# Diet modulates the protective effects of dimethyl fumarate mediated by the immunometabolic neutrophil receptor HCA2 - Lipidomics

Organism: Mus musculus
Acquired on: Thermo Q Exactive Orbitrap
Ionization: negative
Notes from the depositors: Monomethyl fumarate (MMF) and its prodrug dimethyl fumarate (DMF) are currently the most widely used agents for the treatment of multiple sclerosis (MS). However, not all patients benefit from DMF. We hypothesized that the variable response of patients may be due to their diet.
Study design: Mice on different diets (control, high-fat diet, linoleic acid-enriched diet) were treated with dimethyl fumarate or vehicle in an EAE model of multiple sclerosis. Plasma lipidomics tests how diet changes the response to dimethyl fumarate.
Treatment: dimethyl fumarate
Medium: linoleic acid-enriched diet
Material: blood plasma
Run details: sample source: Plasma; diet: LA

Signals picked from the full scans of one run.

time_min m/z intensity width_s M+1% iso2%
12.83 405.055 1.6e5 13 - -
12.83 512.799 1.5e5 30 - -
12.83 405.306 1.5e5 13 - -
12.83 1080.787 1.2e5 19 - -
12.83 275.317 1.1e5 16 - -
12.87 832.716 9.6e5 19 - -
12.87 1540.169 6.6e5 13 82 -
12.87 849.595 6.1e5 36 53 -
12.87 794.569 4.3e5 23 - -
12.87 267.764 3.3e5 13 - -
12.87 1486.902 2.9e5 12 76 -
12.87 1702.217 2.9e5 26 89 -
12.87 820.550 2.1e5 12 - -
12.87 2423.830 1.9e5 16 - -
12.87 874.622 1.8e5 16 - -
12.87 2397.775 1.7e5 16 133 -
12.87 772.646 1.6e5 16 - -
12.87 2425.812 1.4e5 16 - -
12.87 275.206 1.3e5 16 - -
12.87 267.644 1.3e5 13 - -
12.87 275.094 8.6e4 16 - -
12.94 1556.164 5.1e5 10 70 55
12.94 869.672 2.9e5 20 - -
12.94 2492.796 1.4e5 19 92 -
12.98 2543.784 8.4e5 26 143 -
12.98 2498.845 4.3e5 16 157 -
12.98 915.614 3.8e5 27 - -
12.98 2567.841 3.8e5 17 75 60
12.98 962.569 3.4e5 26 49 -
12.98 836.582 3.0e5 34 62 -
12.98 1251.790 2.7e5 13 - -
12.98 1131.602 2.7e5 23 - -
12.98 2466.774 1.3e5 19 106 -
13.04 1824.175 1.0e6 17 113 63
13.04 1779.245 5.0e5 17 111 57
13.04 2611.766 4.1e5 17 150 -
13.04 810.566 3.0e5 17 - -
13.04 1678.170 2.7e5 13 80 -
13.04 1847.229 2.3e5 24 90 57
13.04 2679.758 2.2e5 17 156 105
13.04 1770.208 1.7e5 13 103 -
13.04 1746.157 1.3e5 14 122 -
13.04 2634.817 1.2e5 13 185 -
13.09 908.639 5.6e5 23 58 -
13.09 1892.161 5.2e5 20 116 73
13.09 991.635 4.8e5 26 63 19
13.09 890.568 3.5e5 33 50 -
13.09 1960.147 3.0e5 14 100 59
13.09 982.600 2.4e5 32 56 -
13.09 1050.588 2.4e5 40 44 -
13.09 1059.624 2.4e5 43 50 -
13.09 1705.193 1.9e5 33 64 -
13.09 1773.174 1.8e5 24 - -
13.09 1030.555 1.4e5 40 - -
13.09 1915.220 1.3e5 17 - -
13.09 1838.198 1.1e5 20 - -
13.09 944.620 1.0e5 17 - -
13.09 1098.542 9.8e4 20 - -
13.09 898.583 9.3e4 98 - -
13.09 1841.162 9.1e4 17 - -
13.16 1104.559 9.7e5 33 48 17
13.16 1172.547 5.0e5 37 55 23
13.16 958.557 2.7e5 24 53 39
13.16 718.540 2.5e5 14 - -
13.16 1026.544 2.1e5 30 - -
13.16 1614.252 1.9e5 14 114 49
13.16 2028.134 1.7e5 17 71 -
13.16 917.586 1.6e5 36 - -
13.16 1118.577 1.6e5 39 - -
13.16 2639.797 1.2e5 14 - -
13.16 1094.531 1.1e5 33 - -
13.16 1186.565 1.0e5 38 - -
13.16 827.568 8.0e4 97 - -
13.16 1800.210 7.5e4 20 - -
13.16 1162.518 6.5e4 38 - -
13.16 1977.142 6.5e4 20 - -
13.22 1480.891 1.0e6 17 87 -
13.22 1714.216 6.0e5 17 95 53
13.22 1782.204 4.8e5 17 97 53
13.22 860.584 4.4e5 14 53 -
13.22 1850.191 3.2e5 17 110 53
13.22 1211.802 3.2e5 14 69 -
13.22 1240.533 2.6e5 36 62 -
13.22 870.671 2.2e5 23 - -
13.22 1918.176 2.1e5 20 104 -
13.22 1685.245 2.0e5 17 95 -
13.22 1165.794 1.9e5 14 - -
13.22 1550.891 1.8e5 13 97 -
13.22 985.574 1.4e5 44 61 -
13.22 1986.165 1.2e5 16 119 91
13.22 1671.228 1.2e5 13 - -
13.22 1682.248 1.2e5 14 110 -
13.22 1739.221 1.1e5 13 - -
13.22 896.637 1.0e5 24 - -
13.22 2054.153 1.0e5 16 73 74
13.22 405.190 9.3e4 23 - -
13.22 934.616 8.3e4 19 - -
13.22 2122.135 6.9e4 22 103 -
13.22 1983.206 5.9e4 17 - -
13.26 728.562 1.0e6 17 44 -
13.26 866.629 7.4e5 20 51 -
13.26 868.613 4.8e5 12 54 -
13.26 844.550 3.5e5 12 45 -
13.26 950.613 3.5e5 19 54 -
13.26 872.639 2.6e5 23 48 -
13.26 1048.806 2.6e5 12 55 -
13.26 1672.245 2.5e5 17 90 48
13.26 817.618 2.3e5 20 59 45
13.26 771.575 2.1e5 29 - -
13.26 1740.234 2.0e5 16 80 -
13.26 845.660 1.7e5 12 - -
13.26 1018.603 1.7e5 19 65 -
13.26 848.596 1.7e5 32 - -
13.26 1753.232 1.5e5 16 125 57
13.26 1808.220 1.5e5 16 92 -
13.26 940.629 1.3e5 32 - -
13.26 1656.231 1.3e5 13 - -
13.26 1039.651 1.3e5 26 - -
13.26 1821.218 1.1e5 13 111 -
13.26 1889.205 1.1e5 16 - -
13.26 1876.206 1.0e5 16 - -
13.26 1619.266 1.0e5 13 - -
13.26 936.598 1.0e5 12 - -
13.26 1127.613 9.3e4 42 - -
13.26 1669.289 8.9e4 13 - -
13.26 1944.196 8.6e4 12 110 -
13.26 1060.572 7.3e4 43 - -
13.32 1062.589 7.9e5 40 - -
13.32 965.622 5.7e5 19 56 14
13.32 790.600 4.4e5 19 57 35
13.32 1033.609 2.6e5 22 63 -
13.32 1101.596 2.1e5 16 51 -
13.32 912.538 1.5e5 12 - -
13.32 1064.597 1.4e5 42 - -
13.32 1053.561 1.4e5 38 73 -
13.32 1121.548 1.1e5 47 59 -
13.32 1169.585 1.0e5 19 - -
13.32 821.616 1.0e5 28 - -
13.32 980.526 9.6e4 12 - -
13.32 1008.618 8.5e4 40 - -
13.32 1086.590 8.2e4 24 - -
13.32 1154.577 6.6e4 19 - -
13.32 782.609 6.4e4 19 - -
13.38 842.631 7.8e5 26 56 -
13.38 752.563 7.7e5 16 49 -
13.38 812.546 5.8e5 16 50 14
13.38 881.679 2.8e5 16 47 -
13.38 880.534 2.8e5 16 47 -
13.38 891.604 1.7e5 12 61 -
13.38 1308.521 1.7e5 35 59 -
13.38 820.552 1.4e5 12 42 -
13.38 992.585 1.3e5 44 - -
13.38 865.583 1.2e5 12 60 -
13.38 1052.555 1.1e5 40 - -
13.38 786.649 6.9e4 12 - -
13.38 1237.574 6.4e4 16 - -
13.38 1444.496 6.1e4 35 - -
13.38 635.506 6.0e4 15 - -
13.42 1468.893 1.0e6 15 80 35
13.42 838.600 2.2e5 18 53 -
13.42 948.521 1.7e5 16 71 -
13.42 1016.508 1.4e5 12 - -
13.42 910.618 9.4e4 22 - -
13.42 1189.535 8.7e4 42 67 -
13.42 1084.495 7.5e4 12 - -
13.42 978.606 7.0e4 15 - -
13.42 1039.588 3.9e4 46 - -
13.42 922.583 3.9e4 22 - -
13.48 1456.893 7.6e5 18 80 36
13.48 868.647 5.4e5 19 69 22
13.48 1381.861 3.3e5 15 83 40
13.48 722.517 1.7e5 12 - -
13.48 1449.849 1.6e5 12 77 32
13.48 1536.879 1.4e5 12 80 38
13.48 1524.881 1.3e5 15 77 -
13.48 1376.509 1.0e5 33 68 -
13.48 936.639 8.1e4 15 - -
13.48 1604.867 6.2e4 12 - -
13.48 1195.603 5.9e4 21 - -
13.48 1004.625 5.6e4 15 - -
13.48 1298.491 4.3e4 15 - -
13.48 1258.522 4.2e4 24 - -
13.53 806.655 9.9e5 13 55 15
13.53 1494.909 4.9e5 16 82 45
13.53 920.648 3.0e5 13 57 -
13.53 812.585 2.4e5 13 55 -
13.53 844.636 1.5e5 12 - -
13.53 896.687 1.3e5 12 - -
13.53 894.665 9.8e4 16 58 -
13.53 1562.894 7.6e4 13 - -
13.53 1322.542 5.4e4 25 - -
13.53 1128.560 4.6e4 21 85 -
13.53 1061.577 4.3e4 21 - -
13.58 786.569 3.9e5 16 51 -
13.58 612.560 2.2e5 13 44 -
13.58 566.554 1.4e5 10 47 -
13.58 529.465 1.3e5 13 39 -
13.58 916.651 6.8e4 15 58 -
13.58 854.557 6.2e4 13 - -
13.58 748.533 6.1e4 13 - -
